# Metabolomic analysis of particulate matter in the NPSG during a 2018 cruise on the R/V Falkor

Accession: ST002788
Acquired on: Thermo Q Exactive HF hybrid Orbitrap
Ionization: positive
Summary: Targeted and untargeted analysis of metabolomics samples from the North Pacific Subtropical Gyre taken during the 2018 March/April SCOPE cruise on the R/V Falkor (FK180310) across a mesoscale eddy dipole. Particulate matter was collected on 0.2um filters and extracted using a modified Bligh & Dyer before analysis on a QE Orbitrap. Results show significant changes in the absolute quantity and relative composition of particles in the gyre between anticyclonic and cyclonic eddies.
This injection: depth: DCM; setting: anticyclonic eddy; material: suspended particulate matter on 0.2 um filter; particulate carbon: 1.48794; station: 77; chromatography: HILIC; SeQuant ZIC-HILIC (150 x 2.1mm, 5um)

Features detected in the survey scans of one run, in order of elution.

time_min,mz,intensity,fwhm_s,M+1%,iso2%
0.04,69.071,2.2e5,6,-,-
0.04,73.029,1.7e5,6,-,-
0.04,67.055,6.8e4,6,-,-
0.09,123.056,1.6e5,3,-,-
0.09,102.055,1.3e5,3,-,-
0.09,79.022,4.5e4,3,-,-
0.09,122.047,4.0e4,4,-,-
0.09,106.050,2.4e4,3,-,-
0.11,69.045,1.9e5,29,-,-
0.11,95.019,6.7e4,6,-,-
0.13,125.108,1.8e5,130,-,-
0.13,139.087,1.8e5,4,-,-
0.13,236.150,1.3e5,9,-,-
0.13,153.102,1.3e5,20,-,-
0.13,120.973,1.0e5,7,-,-
0.13,247.167,8.0e4,42,-,-
0.15,123.092,1.5e5,425,-,-
0.15,100.113,1.4e5,133,-,-
0.15,186.944,1.4e5,78,-,-
0.16,260.222,1.0e5,15,-,-
0.16,283.283,6.7e4,20,-,-
0.18,450.307,8.2e4,62,-,-
0.18,173.081,5.6e4,8,-,-
0.19,316.212,2.1e5,78,-,-
0.19,274.201,2.0e5,67,-,-
0.19,346.259,8.1e4,66,-,-
0.19,409.263,7.5e4,64,-,-
0.19,372.238,6.3e4,21,-,-
0.21,374.254,1.2e5,52,-,-
0.21,334.259,7.8e4,54,-,-
0.21,137.107,7.5e4,8,-,-
0.21,462.307,7.2e4,52,-,-
0.23,136.076,1.7e5,29,-,-
0.23,388.233,1.1e5,78,-,-
0.23,402.249,1.1e5,105,-,-
0.23,351.221,8.9e4,51,-,-
0.23,376.270,6.1e4,43,-,-
0.23,292.139,5.7e4,23,-,-
0.23,184.105,5.6e4,26,-,-
0.24,346.186,1.3e5,131,-,-
0.24,332.243,1.1e5,73,-,-
0.24,295.194,4.6e4,8,-,-
0.26,390.249,2.2e5,77,-,-
0.26,406.244,2.1e5,88,-,-
0.26,404.265,2.1e5,61,-,-
0.26,422.275,2.0e5,72,-,-
0.26,410.275,1.5e5,56,-,-
0.26,365.237,1.2e5,56,-,-
0.26,448.291,1.2e5,56,-,-
0.26,344.207,1.1e5,78,-,-
0.26,404.228,9.8e4,130,-,-
0.26,358.222,8.0e4,113,-,-
0.26,262.201,7.8e4,45,-,-
0.26,466.265,6.8e4,86,-,-
0.26,380.265,5.9e4,16,-,-
0.26,440.286,5.8e4,19,-,-
0.26,147.081,5.5e4,10,-,-
0.26,232.191,5.2e4,10,-,-
0.27,318.228,2.1e5,66,-,-
0.27,392.265,2.0e5,56,-,-
0.27,360.238,1.6e5,103,-,-
0.27,418.244,1.3e5,127,-,-
0.27,330.228,9.3e4,56,-,-
0.27,452.286,7.6e4,63,-,-
0.27,436.291,6.8e4,43,-,-
0.29,90.092,8.3e4,186,-,-
0.29,388.269,7.7e4,72,-,-
0.29,426.270,6.2e4,69,-,-
0.30,460.291,7.0e4,39,-,-
0.30,277.185,6.5e4,23,-,-
0.30,431.385,6.4e4,11,-,-
0.30,160.097,5.6e4,7,-,-
0.30,340.197,5.2e4,11,-,-
0.30,157.122,5.0e4,11,-,-
0.32,330.191,1.3e5,78,-,-
0.32,466.302,9.2e4,55,-,-
0.32,314.196,5.3e4,12,-,-
0.34,434.275,1.2e5,77,-,-
0.34,450.270,1.1e5,131,-,-
0.34,478.302,1.1e5,55,-,-
0.34,482.297,6.2e4,46,-,-
0.34,137.107,5.8e4,18,-,-
0.34,480.281,5.6e4,35,-,-
0.34,281.174,5.6e4,16,-,-
0.34,137.133,4.8e4,7,-,-
0.35,304.212,1.9e5,107,-,-
0.35,438.270,1.7e5,67,-,-
0.35,337.206,1.1e5,130,-,-
0.35,362.254,1.1e5,67,-,-
0.35,494.297,8.8e4,72,-,-
0.35,288.217,7.7e4,109,-,-
0.35,418.280,7.4e4,72,-,-
0.35,480.317,6.7e4,35,-,-
0.35,331.176,6.3e4,22,-,-
0.35,379.216,5.9e4,34,-,-
0.35,492.281,5.7e4,50,-,-
0.35,330.264,5.6e4,41,-,-
0.35,300.217,5.5e4,14,-,-
0.35,316.248,5.3e4,17,-,-
0.35,317.160,4.8e4,11,-,-
